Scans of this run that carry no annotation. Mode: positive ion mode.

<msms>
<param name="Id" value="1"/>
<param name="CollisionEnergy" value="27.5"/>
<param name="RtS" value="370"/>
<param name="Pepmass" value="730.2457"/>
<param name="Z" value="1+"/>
<mz_array>55.9784 56.9332 97.0058 97.0086 120.9831 216.9229 218.7751 280.0471 352.9008 443.0338 554.0602 563.6494 654.2695 658.3502</mz_array>
<intensity_array>46 39 70 100 49 80 56 47 47 47 50 66 55 51</intensity_array>
</msms>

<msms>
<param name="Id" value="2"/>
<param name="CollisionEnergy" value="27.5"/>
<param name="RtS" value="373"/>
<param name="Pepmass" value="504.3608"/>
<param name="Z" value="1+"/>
<mz_array>232.9081 291.1146 300.8958 347.1776 403.2404 407.2353 459.3031 463.2983</mz_array>
<intensity_array>7 16 4 100 30 19 6 10</intensity_array>
</msms>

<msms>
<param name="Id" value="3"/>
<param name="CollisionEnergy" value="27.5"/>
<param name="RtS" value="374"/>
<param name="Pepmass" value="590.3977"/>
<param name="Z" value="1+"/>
<mz_array>97.0083 191.9216 283.8623 307.1097 363.1725 419.2356 423.2296 426.3903 433.2152 450.9486 475.2978 479.2925 489.2778 545.3384</mz_array>
<intensity_array>23 7 8 18 100 71 26 7 25 7 12 26 50 24</intensity_array>
</msms>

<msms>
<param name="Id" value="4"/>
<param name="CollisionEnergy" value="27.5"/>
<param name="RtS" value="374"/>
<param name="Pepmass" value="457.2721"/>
<mz_array>70.9081 80.9485 90.9773 97.0057 97.0092 113.0589 152.0579 164.9205 175.8184 220.1305 312.9511 421.8015 424.9935 457.2776</mz_array>
<intensity_array>13 14 21 62 45 13 14 20 21 15 18 16 15 100</intensity_array>
</msms>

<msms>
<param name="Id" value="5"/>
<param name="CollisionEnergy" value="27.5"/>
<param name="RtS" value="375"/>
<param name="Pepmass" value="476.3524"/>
<mz_array>57.0706 291.1150 347.1776 351.1732 403.2404 407.2355 459.3038 463.2980 476.3534</mz_array>
<intensity_array>4 19 100 4 29 28 5 11 43</intensity_array>
</msms>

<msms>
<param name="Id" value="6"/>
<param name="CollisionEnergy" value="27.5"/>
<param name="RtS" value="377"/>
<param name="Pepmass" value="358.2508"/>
<mz_array>53.9575 66.0041 83.1090 91.0549 96.9226 97.0070 118.9742 149.0235 159.0210 164.9207 215.0837 222.8799 275.1410 353.0525</mz_array>
<intensity_array>8 100 8 84 10 34 8 51 15 61 39 39 23 10</intensity_array>
</msms>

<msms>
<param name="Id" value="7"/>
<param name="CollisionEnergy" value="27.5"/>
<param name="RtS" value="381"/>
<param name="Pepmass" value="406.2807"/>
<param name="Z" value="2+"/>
<mz_array>66.4135 66.4160 66.4179 66.4198 66.4214 66.4229 66.4243 97.0061 97.0088 164.9208 185.0814 222.8795 280.8385 360.3237</mz_array>
<intensity_array>100 97 38 44 73 58 42 42 44 54 45 74 42 86</intensity_array>
</msms>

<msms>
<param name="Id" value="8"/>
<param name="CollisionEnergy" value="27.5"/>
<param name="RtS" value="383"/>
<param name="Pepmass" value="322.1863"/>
<mz_array>80.9486 97.0081 101.0605 107.9678 128.9537 158.1437 159.0431 187.0968 222.1374</mz_array>
<intensity_array>45 85 44 37 87 36 38 100 36</intensity_array>
</msms>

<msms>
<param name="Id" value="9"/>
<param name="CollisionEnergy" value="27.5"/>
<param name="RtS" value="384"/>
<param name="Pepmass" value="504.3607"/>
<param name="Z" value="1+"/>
<mz_array>57.0707 97.0071 164.9209 232.9083 291.1150 300.8963 347.1775 403.2399 407.2352 459.3022 463.2964</mz_array>
<intensity_array>3 10 6 13 18 7 100 34 25 7 11</intensity_array>
</msms>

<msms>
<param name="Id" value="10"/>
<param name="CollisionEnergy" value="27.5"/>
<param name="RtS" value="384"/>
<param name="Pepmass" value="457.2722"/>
<mz_array>51.0035 60.9310 63.9509 63.9527 80.9486 97.0059 97.0090 109.9257 135.0032 233.1779 235.0018 362.0929 457.2765</mz_array>
<intensity_array>17 16 16 15 25 39 34 17 27 18 17 17 100</intensity_array>
</msms>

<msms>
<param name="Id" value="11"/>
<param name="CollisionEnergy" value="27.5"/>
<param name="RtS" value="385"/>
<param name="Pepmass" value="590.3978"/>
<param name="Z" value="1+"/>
<mz_array>81.9808 97.0057 97.0088 307.1095 363.1722 376.7064 386.0197 419.2361 423.2297 433.2140 475.2979 479.2922 489.2774 545.3397</mz_array>
<intensity_array>6 12 11 16 100 6 6 25 14 10 12 8 36 14</intensity_array>
</msms>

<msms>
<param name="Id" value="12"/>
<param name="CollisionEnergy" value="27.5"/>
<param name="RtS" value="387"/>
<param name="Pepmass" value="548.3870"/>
<mz_array>216.9232 307.1097 335.1412 363.1721 391.2038 423.2304 447.2668 451.2625 503.3295 507.3246</mz_array>
<intensity_array>3 7 6 17 100 3 73 6 25 7</intensity_array>
</msms>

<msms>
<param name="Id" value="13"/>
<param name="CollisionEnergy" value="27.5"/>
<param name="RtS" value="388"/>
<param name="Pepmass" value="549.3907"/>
<mz_array>307.1100 308.1134 335.1406 336.1446 363.1723 364.1760 391.2039 392.2072 424.2332 447.2667 448.2700 452.2631 504.3329 508.3279</mz_array>
<intensity_array>5 5 4 6 12 19 48 100 4 26 91 5 33 10</intensity_array>
</msms>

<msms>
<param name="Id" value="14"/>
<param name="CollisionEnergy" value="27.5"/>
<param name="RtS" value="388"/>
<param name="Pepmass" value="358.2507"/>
<mz_array>66.0043 66.0062 83.9840 91.0549 96.9222 97.0073 149.0239 164.9209 171.1573 215.0835 222.8793 232.9081 271.1465 275.1413</mz_array>
<intensity_array>73 51 12 100 14 51 59 98 11 64 44 17 14 33</intensity_array>
</msms>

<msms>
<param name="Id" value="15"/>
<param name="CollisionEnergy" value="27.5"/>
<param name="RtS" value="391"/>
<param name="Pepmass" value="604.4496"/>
<mz_array>60.0817 66.0765 102.1283 216.9233 233.1539 531.3116 587.3749</mz_array>
<intensity_array>4 6 100 3 6 7 14</intensity_array>
</msms>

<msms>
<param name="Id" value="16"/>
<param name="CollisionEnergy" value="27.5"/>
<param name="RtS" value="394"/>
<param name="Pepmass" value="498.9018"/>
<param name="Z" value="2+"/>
<mz_array>74.0972 90.9773 97.0085 105.0705 158.9644 226.9520 362.8674</mz_array>
<intensity_array>8 35 4 5 63 100 3</intensity_array>
</msms>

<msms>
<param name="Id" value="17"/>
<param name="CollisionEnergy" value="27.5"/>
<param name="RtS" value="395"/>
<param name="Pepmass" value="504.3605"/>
<mz_array>232.9081 307.1097 308.1133 335.1412 336.1445 347.1779 363.1728 364.1761 391.2040 392.2074 403.2404 407.2358 448.2705 452.2658</mz_array>
<intensity_array>8 19 20 12 15 29 16 33 35 100 11 10 27 8</intensity_array>
</msms>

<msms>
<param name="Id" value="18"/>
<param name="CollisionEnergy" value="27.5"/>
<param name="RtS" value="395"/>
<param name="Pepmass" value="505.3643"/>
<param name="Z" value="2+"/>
<mz_array>97.0087 216.9234 226.9511 232.9084 337.1030 347.1776 348.1808 364.1767 365.1792 392.2071 393.1657 393.2096 404.2435 449.2735</mz_array>
<intensity_array>13 25 17 20 25 20 34 15 18 45 100 87 22 45</intensity_array>
</msms>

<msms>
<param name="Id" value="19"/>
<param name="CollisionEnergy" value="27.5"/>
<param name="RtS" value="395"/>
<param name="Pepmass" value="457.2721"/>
<mz_array>80.9486 97.0059 100.8783 118.0066 132.1222 135.1379 147.9138 164.9213 168.1230 181.2080 187.0540 203.1983 342.7790 457.2773</mz_array>
<intensity_array>35 32 14 13 12 13 13 13 13 13 14 13 14 100</intensity_array>
</msms>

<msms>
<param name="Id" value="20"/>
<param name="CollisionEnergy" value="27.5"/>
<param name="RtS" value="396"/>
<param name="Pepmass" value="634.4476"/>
<mz_array>57.0708 90.9773 97.0080 158.9645 226.9518 233.1546 403.1908 431.2590 459.2545 459.3268 487.3216 515.3163 571.3799 589.3903</mz_array>
<intensity_array>100 26 24 39 95 29 8 13 17 26 38 19 31 36</intensity_array>
</msms>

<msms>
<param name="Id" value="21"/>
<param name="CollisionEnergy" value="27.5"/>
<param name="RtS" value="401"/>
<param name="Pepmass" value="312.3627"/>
<mz_array>90.9773 91.0549 97.0062 98.9848 107.9673 149.0236 155.0472 158.9644 172.2061 312.3629</mz_array>
<intensity_array>5 6 3 3 2 2 1 2 2 100</intensity_array>
</msms>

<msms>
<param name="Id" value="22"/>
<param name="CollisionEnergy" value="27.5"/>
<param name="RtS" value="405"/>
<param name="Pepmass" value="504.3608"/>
<mz_array>97.0083 164.9210 232.9082 291.1146 300.8960 347.1776 363.1725 364.1758 392.2069 403.2402 407.2355 448.2706 459.3017 463.2985</mz_array>
<intensity_array>15 11 41 13 17 100 10 13 29 38 29 12 7 9</intensity_array>
</msms>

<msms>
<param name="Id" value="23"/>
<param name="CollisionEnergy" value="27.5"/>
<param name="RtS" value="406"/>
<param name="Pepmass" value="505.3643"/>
<mz_array>80.9485 90.9773 97.0075 107.9672 158.9643 164.9207 216.9234 226.9519 232.9086 347.1778 348.1807 393.1660 404.2435 407.2364</mz_array>
<intensity_array>48 40 67 35 71 32 73 33 51 37 100 45 50 32</intensity_array>
</msms>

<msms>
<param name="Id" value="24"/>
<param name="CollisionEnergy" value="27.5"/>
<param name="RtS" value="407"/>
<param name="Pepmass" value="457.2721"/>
<mz_array>65.9428 65.9447 80.9487 97.0055 97.0088 102.0919 172.1951 236.9843 293.2303 352.2423</mz_array>
<intensity_array>75 100 28 26 36 18 13 13 14 15</intensity_array>
</msms>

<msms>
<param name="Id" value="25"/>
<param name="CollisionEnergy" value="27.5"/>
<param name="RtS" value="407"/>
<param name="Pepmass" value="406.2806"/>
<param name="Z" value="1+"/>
<mz_array>57.0707 67.9514 90.9774 97.0077 126.8726 164.9209 168.1958 185.0810 222.8799 305.7102 360.0620 360.3247 388.7948 403.9339</mz_array>
<intensity_array>24 21 27 100 27 89 22 37 58 28 21 89 23 24</intensity_array>
</msms>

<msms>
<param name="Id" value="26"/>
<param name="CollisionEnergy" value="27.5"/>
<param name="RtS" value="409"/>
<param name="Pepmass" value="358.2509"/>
<mz_array>91.0549 92.0125 96.9225 97.0062 149.0238 164.9207 178.9620 215.0832 221.9768 222.8794 275.1414 294.8590 325.1605</mz_array>
<intensity_array>100 8 10 18 39 84 9 55 8 48 32 10 9</intensity_array>
</msms>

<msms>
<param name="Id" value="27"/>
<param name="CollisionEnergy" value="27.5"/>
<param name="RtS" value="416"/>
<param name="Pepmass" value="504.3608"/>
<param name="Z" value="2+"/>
<mz_array>96.9223 97.0071 164.9210 232.8969 232.9083 291.1146 300.8957 347.1775 392.2070 403.2407 407.2350 459.3033 463.2985 519.3617</mz_array>
<intensity_array>9 18 15 12 33 11 46 100 12 53 16 16 18 8</intensity_array>
</msms>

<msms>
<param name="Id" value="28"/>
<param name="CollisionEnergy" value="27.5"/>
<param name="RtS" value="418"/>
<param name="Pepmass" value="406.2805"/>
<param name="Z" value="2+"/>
<mz_array>66.5574 66.5594 80.9485 82.9455 85.9008 90.9773 97.0056 97.0086 164.9211 185.0811 222.8795 280.8389 318.4143 360.3239</mz_array>
<intensity_array>100 24 24 20 19 20 27 36 37 52 42 24 21 57</intensity_array>
</msms>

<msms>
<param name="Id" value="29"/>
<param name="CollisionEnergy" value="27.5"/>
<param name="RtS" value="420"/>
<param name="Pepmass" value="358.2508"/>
<mz_array>82.0147 90.9776 91.0549 97.0072 149.0238 159.0210 164.9211 209.0811 215.0839 216.7719 222.8797 275.1409 350.8311 355.3780</mz_array>
<intensity_array>10 14 100 32 44 11 75 12 55 10 35 15 11 10</intensity_array>
</msms>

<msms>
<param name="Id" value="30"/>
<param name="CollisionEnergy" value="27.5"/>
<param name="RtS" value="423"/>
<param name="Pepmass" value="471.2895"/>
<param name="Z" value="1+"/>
<mz_array>51.9489 66.0039 66.0057 80.9486 82.9456 90.9773 97.0080 216.9232 256.9605 330.1773 331.1793 377.9431 395.2418 452.3517</mz_array>
<intensity_array>11 27 100 67 24 31 45 20 11 27 17 11 11 11</intensity_array>
</msms>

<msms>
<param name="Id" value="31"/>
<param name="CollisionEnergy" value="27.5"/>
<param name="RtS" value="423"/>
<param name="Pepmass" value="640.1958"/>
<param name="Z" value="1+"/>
<mz_array>50.9404 97.0065 132.8327 175.8501 220.2698 246.7961 268.8630 300.8946 312.1050 359.0603 371.8308 448.9670 464.3983</mz_array>
<intensity_array>35 100 32 35 32 33 31 49 42 33 30 36 34</intensity_array>
</msms>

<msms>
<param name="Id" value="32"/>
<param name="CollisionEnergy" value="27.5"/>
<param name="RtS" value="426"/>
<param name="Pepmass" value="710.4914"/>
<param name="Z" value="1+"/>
<mz_array>71.9361 97.0070 479.2354 535.2986 591.3610 647.4236</mz_array>
<intensity_array>4 4 5 32 66 100</intensity_array>
</msms>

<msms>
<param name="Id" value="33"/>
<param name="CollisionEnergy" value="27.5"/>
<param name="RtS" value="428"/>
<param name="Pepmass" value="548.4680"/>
<mz_array>80.9486 82.9456 90.9773 97.0074 102.1283 158.9644 204.1910 208.8920 216.9234 218.9202 226.9517 391.2039 447.2669 467.5638</mz_array>
<intensity_array>5 4 5 21 100 5 4 4 16 15 11 8 6 4</intensity_array>
</msms>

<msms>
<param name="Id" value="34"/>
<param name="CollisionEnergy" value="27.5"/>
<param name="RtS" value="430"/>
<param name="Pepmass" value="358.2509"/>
<mz_array>66.0276 90.9772 91.0549 96.9224 97.0084 149.0236 159.0208 164.9208 175.0156 196.1159 215.0837 222.8797 232.9085 275.1415</mz_array>
<intensity_array>100 13 67 19 29 34 10 96 10 11 45 59 14 18</intensity_array>
</msms>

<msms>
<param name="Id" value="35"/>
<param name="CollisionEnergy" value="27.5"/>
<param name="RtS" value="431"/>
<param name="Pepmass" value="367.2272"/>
<mz_array>57.0707 77.0851 80.9485 97.0062 97.0096 164.9210 180.8948 227.1078 237.0918 293.1544 306.8526 309.1858 349.2165 367.2276</mz_array>
<intensity_array>28 3 6 17 8 7 5 3 8 10 7 6 15 100</intensity_array>
</msms>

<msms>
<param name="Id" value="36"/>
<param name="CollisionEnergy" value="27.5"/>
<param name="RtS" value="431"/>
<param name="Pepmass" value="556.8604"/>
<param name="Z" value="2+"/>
<mz_array>80.9485 89.0603 90.9772 97.0078 133.0862 158.9643 177.1124 216.9232 226.9519 290.7377 371.2270 501.3014 856.5137 903.5938</mz_array>
<intensity_array>14 27 23 10 41 30 10 93 100 4 8 5 5 4</intensity_array>
</msms>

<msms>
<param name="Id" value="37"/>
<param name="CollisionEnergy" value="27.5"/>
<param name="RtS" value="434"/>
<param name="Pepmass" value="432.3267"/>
<mz_array>80.9486 90.9773 97.0059 97.0093 105.0704 133.0861 158.9645 159.9680 164.9211 226.9517 227.9555 306.8530 339.3382 432.3270</mz_array>
<intensity_array>3 9 4 3 1 3 5 2 2 3 2 4 1 100</intensity_array>
</msms>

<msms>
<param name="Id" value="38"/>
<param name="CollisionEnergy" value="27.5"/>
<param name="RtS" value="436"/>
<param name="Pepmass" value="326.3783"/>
<mz_array>59.0500 80.9486 88.0764 97.0066 98.9848 117.0915 159.0420 174.9925 235.0502 326.3787</mz_array>
<intensity_array>3 1 2 3 42 2 12 8 2 100</intensity_array>
</msms>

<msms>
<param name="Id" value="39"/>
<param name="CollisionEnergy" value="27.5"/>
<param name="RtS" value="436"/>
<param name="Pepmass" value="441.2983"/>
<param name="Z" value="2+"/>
<mz_array>66.0050 66.0069 90.9773 97.0059 97.0090 102.0920 120.0038 158.9645 216.1236 223.1697 315.1571 441.2985 500.2375 757.9106</mz_array>
<intensity_array>12 25 19 7 7 4 3 10 5 6 9 100 3 5</intensity_array>
</msms>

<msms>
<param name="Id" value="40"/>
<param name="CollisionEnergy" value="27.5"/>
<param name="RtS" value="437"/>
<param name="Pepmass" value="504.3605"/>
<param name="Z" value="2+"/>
<mz_array>96.9223 97.0059 97.0091 232.8970 232.9082 242.9260 300.8960 347.1773 392.2076 403.2400 407.2352 459.3017 463.2977 519.3633</mz_array>
<intensity_array>17 18 12 26 53 12 55 100 12 57 20 19 17 10</intensity_array>
</msms>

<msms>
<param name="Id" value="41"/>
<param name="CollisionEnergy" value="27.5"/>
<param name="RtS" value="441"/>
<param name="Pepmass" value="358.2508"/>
<mz_array>91.0549 96.9224 97.0055 97.0082 144.9570 149.0238 159.0205 164.9210 215.0836 222.8796 275.1411 320.8216 327.1981 354.3859</mz_array>
<intensity_array>100 22 14 41 13 37 21 91 68 31 26 14 14 13</intensity_array>
</msms>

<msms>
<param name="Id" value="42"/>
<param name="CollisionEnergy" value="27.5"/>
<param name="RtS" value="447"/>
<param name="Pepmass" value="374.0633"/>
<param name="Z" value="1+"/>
<mz_array>65.9189 90.9774 98.9848 120.1420 172.9380 174.9922 252.2652</mz_array>
<intensity_array>43 35 100 39 40 60 46</intensity_array>
</msms>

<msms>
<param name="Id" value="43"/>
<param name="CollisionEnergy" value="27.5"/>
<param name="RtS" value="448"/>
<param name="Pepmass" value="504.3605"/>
<mz_array>57.0708 96.9224 97.0060 97.0094 164.9208 232.8973 232.9080 291.1159 300.8969 347.1776 403.2411 407.2335 415.8160 463.2969</mz_array>
<intensity_array>9 19 28 19 15 14 51 20 39 100 18 18 11 9</intensity_array>
</msms>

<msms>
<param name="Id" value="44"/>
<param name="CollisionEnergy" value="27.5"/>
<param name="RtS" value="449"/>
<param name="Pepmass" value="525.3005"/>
<mz_array>57.0217 59.9939 80.9485 84.9888 90.9774 95.9135 97.0052 97.0084 259.1208 354.6524 525.3012</mz_array>
<intensity_array>1 1 2 1 1 1 2 4 1 1 100</intensity_array>
</msms>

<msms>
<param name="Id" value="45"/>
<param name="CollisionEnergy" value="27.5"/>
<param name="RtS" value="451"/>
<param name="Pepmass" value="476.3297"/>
<mz_array>65.8833 65.8852 89.0604 90.9773 97.0059 97.0091 128.9538 164.9211 291.1149 347.1775 395.8960 403.2411 407.2354 463.2986</mz_array>
<intensity_array>37 9 4 5 8 8 6 5 23 100 4 31 24 14</intensity_array>
</msms>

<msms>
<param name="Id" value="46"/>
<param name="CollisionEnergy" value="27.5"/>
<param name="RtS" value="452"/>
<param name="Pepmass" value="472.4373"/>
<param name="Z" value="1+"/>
<mz_array>78.9040 80.9486 82.9456 97.0075 100.0038 120.9027 188.9882 258.0249 298.9207 381.7401 404.3073 419.0814 461.1815 465.2120</mz_array>
<intensity_array>30 56 48 100 30 30 30 31 34 34 30 38 32 30</intensity_array>
</msms>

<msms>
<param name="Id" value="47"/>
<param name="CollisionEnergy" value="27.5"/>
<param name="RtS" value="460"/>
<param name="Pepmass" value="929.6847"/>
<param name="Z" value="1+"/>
<mz_array>97.0069 329.1728 469.3300 483.3456</mz_array>
<intensity_array>6 16 100 94</intensity_array>
</msms>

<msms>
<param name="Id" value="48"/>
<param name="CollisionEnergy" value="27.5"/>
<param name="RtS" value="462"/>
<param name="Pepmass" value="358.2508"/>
<mz_array>51.0016 78.9328 91.0549 97.0070 149.0238 164.9209 215.0836 222.8796 275.1417 353.3799</mz_array>
<intensity_array>12 12 100 44 44 77 80 50 35 14</intensity_array>
</msms>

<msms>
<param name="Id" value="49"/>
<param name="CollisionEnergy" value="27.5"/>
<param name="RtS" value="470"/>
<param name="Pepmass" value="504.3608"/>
<mz_array>96.9226 97.0057 97.0088 164.9208 232.9081 291.1154 300.8962 347.1777 403.2404 407.2349 436.0530 459.3044 463.2977 482.7188</mz_array>
<intensity_array>20 16 18 17 60 19 43 100 34 20 9 9 20 9</intensity_array>
</msms>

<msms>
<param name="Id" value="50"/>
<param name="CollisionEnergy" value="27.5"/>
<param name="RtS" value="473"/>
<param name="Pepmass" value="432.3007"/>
<mz_array>80.9485 82.9458 89.0605 90.9772 97.0067 119.0861 133.0863 158.9647 159.9679 164.9206 227.9550 306.8524 417.2773 432.3007</mz_array>
<intensity_array>2 3 3 11 8 2 2 9 4 3 2 2 48 100</intensity_array>
</msms>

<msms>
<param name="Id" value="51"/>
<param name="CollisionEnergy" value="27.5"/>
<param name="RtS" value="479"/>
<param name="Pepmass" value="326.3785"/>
<mz_array>59.0500 80.9485 97.0086 98.9848 116.9953 117.0914 159.0420 174.9926 235.0503 326.3787</mz_array>
<intensity_array>3 2 3 45 1 2 12 7 2 100</intensity_array>
</msms>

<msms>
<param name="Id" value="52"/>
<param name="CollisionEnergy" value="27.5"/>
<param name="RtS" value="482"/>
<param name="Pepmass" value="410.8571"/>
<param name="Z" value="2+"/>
<mz_array>66.4174 66.4193 66.4206 80.9486 90.9772 97.0070 148.9356 158.9647 206.8945 216.9231 226.9517 327.0791 369.1262 403.1682</mz_array>
<intensity_array>24 12 9 87 37 13 9 21 17 100 17 32 24 5</intensity_array>
</msms>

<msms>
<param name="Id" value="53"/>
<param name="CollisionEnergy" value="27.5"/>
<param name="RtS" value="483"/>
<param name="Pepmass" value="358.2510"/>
<mz_array>90.9774 91.0549 96.9226 97.0061 97.0094 149.0237 153.8809 159.0209 164.9210 215.0833 222.8798 232.9085 273.3079 275.1414</mz_array>
<intensity_array>11 81 14 34 14 44 10 16 100 50 41 12 10 21</intensity_array>
</msms>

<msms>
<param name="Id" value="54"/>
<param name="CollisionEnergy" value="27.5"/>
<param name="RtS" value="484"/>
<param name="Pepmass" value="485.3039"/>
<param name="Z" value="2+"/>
<mz_array>80.9487 97.0064 102.0920 128.9539 164.9205 196.8656 206.8942 216.9235 222.8802 229.3959 290.3824 432.7735 543.2535 958.4897</mz_array>
<intensity_array>19 100 29 28 33 18 19 28 30 22 17 16 17 23</intensity_array>
</msms>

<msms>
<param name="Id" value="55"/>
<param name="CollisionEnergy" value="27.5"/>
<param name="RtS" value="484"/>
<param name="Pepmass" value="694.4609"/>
<mz_array>97.0068 158.9644 218.9204 226.9522 415.2029 471.2664 491.2365 509.2481 547.2989 565.3082 603.3610 621.3721 659.4209 677.4341</mz_array>
<intensity_array>26 17 39 43 35 17 32 39 43 100 27 88 20 44</intensity_array>
</msms>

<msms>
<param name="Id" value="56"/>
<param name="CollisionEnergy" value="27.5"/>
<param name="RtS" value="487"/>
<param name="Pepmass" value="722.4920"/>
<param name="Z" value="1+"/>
<mz_array>66.0132 66.0151 97.0086 203.1442 216.9237 415.2043 491.2372 509.2457 547.2985 565.3093 603.3608 621.3723 659.4212 677.4353</mz_array>
<intensity_array>19 72 24 10 14 31 25 28 31 100 42 93 17 40</intensity_array>
</msms>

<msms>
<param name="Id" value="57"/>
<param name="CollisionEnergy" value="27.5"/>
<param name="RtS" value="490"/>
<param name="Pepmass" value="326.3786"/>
<mz_array>59.0500 97.0076 98.9848 116.9952 117.0915 159.0420 174.9926 235.0505 326.3787</mz_array>
<intensity_array>3 5 61 2 2 14 12 2 100</intensity_array>
</msms>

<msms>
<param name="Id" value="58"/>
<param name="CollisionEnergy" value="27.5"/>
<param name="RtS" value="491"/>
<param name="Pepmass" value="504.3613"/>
<mz_array>92.9300 96.9225 97.0059 97.0090 128.9541 164.9211 182.1576 232.8977 232.9085 291.1138 300.8959 347.1773 403.2407 407.2354</mz_array>
<intensity_array>12 26 33 18 14 29 11 18 100 15 46 75 38 23</intensity_array>
</msms>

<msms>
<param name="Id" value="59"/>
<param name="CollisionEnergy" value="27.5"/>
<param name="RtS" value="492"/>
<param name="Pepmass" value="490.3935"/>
<mz_array>60.0464 80.9486 82.9456 90.9771 97.0071 158.9646 190.8755 218.9203 226.9519 235.9461 247.1314 267.1430 271.8491 456.2805</mz_array>
<intensity_array>16 32 77 97 89 100 15 67 71 14 14 15 15 16</intensity_array>
</msms>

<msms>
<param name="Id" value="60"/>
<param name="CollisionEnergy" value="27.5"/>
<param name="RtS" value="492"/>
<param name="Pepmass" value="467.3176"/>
<mz_array>75.8994 80.9486 90.9772 97.0061 97.0088 131.0918 147.9989 183.1397 276.7451 286.7649 330.1000 343.3188 408.0085 467.3175</mz_array>
<intensity_array>5 9 8 11 7 5 4 5 6 5 5 5 6 100</intensity_array>
</msms>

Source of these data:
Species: Homo sapiens
Mass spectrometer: Thermo Q Exactive Orbitrap
Preparation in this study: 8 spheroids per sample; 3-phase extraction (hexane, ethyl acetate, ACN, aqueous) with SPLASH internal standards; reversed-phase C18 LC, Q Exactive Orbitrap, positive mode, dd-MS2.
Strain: TERT-hWA
Material: Adipocyte spheroids
Treatment: adipogenic differentiation cocktail
Extract: hexane phase
Method: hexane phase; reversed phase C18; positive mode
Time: day 12
Project: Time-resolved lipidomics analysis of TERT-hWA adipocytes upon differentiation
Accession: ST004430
